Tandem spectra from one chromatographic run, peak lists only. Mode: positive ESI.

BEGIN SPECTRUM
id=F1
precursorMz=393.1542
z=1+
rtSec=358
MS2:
393.1521(100)
375.1815(24)
375.1422(25)
361.1267(14)
357.1712(17)
347.1867(13)
347.1489(16)
329.1743(15)
329.1391(20)
315.1234(17)
287.1281(14)
283.1335(16)
269.1534(17)
269.1185(17)
255.1383(16)
255.1015(15)
241.1226(14)
227.1066(15)
END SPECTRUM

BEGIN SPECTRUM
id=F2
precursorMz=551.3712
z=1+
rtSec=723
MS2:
551.3716(100)
142.9386(66)
END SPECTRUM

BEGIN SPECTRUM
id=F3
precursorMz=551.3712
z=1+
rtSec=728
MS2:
551.3717(100)
142.9386(62)
END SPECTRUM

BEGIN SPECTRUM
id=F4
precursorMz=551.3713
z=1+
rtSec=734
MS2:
551.3717(100)
142.9386(69)
END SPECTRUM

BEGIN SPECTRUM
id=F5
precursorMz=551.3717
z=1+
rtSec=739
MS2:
551.3719(100)
142.9387(68)
END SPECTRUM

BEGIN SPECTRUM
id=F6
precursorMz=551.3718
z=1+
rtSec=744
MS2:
551.3723(100)
142.9387(63)
END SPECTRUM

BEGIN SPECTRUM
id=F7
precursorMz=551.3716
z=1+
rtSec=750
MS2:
551.3719(100)
142.9387(62)
END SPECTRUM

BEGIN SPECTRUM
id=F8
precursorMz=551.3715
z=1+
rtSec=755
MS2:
551.3719(100)
142.9387(66)
END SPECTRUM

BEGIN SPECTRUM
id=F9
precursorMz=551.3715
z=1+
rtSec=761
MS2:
551.3718(100)
142.9387(65)
END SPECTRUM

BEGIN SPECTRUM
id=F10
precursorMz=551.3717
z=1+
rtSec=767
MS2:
551.3719(100)
142.9387(64)
END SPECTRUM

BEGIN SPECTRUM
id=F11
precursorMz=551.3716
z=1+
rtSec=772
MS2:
551.3721(100)
142.9387(66)
END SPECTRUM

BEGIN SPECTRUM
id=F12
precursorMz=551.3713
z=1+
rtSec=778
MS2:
551.3717(100)
142.9386(67)
END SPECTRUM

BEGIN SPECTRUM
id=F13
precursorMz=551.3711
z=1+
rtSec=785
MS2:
551.3718(100)
142.9386(66)
END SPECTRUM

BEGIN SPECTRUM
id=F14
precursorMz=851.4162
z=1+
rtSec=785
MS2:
783.4298(100)
555.2210(42)
329.0281(11)
273.1797(5)
270.9860(8)
END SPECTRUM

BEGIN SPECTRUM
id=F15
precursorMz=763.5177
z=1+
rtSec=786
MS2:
652.7905(5)
553.2525(12)
537.4403(96)
536.4348(37)
535.4326(78)
326.2390(6)
325.2354(18)
274.0813(6)
101.0710(100)
END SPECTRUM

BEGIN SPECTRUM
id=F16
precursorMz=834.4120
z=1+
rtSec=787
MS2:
624.2175(8)
583.1871(85)
565.1755(5)
495.4475(5)
372.9893(31)
357.1748(14)
354.9793(8)
336.9675(8)
319.1576(12)
301.1458(10)
298.9522(27)
285.2425(100)
280.9412(13)
262.9312(27)
211.2057(5)
198.9689(30)
164.9846(5)
95.0854(8)
END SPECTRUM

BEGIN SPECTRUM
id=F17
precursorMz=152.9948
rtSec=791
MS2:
152.9951(8)
140.9755(12)
135.9701(18)
129.9790(31)
117.9595(35)
115.9640(7)
112.0179(81)
111.9683(58)
111.0202(11)
101.0107(12)
100.0144(36)
98.0173(11)
98.0073(58)
97.0096(8)
89.0020(100)
88.9525(11)
88.0043(19)
79.9965(8)
END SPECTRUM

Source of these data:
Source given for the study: environmental samples
MS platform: Q Exactive
Material: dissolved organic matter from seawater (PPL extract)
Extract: solid phase extraction (PPL), methanol
Method: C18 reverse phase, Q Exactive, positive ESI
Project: Lab ETNP 2017 and 2018
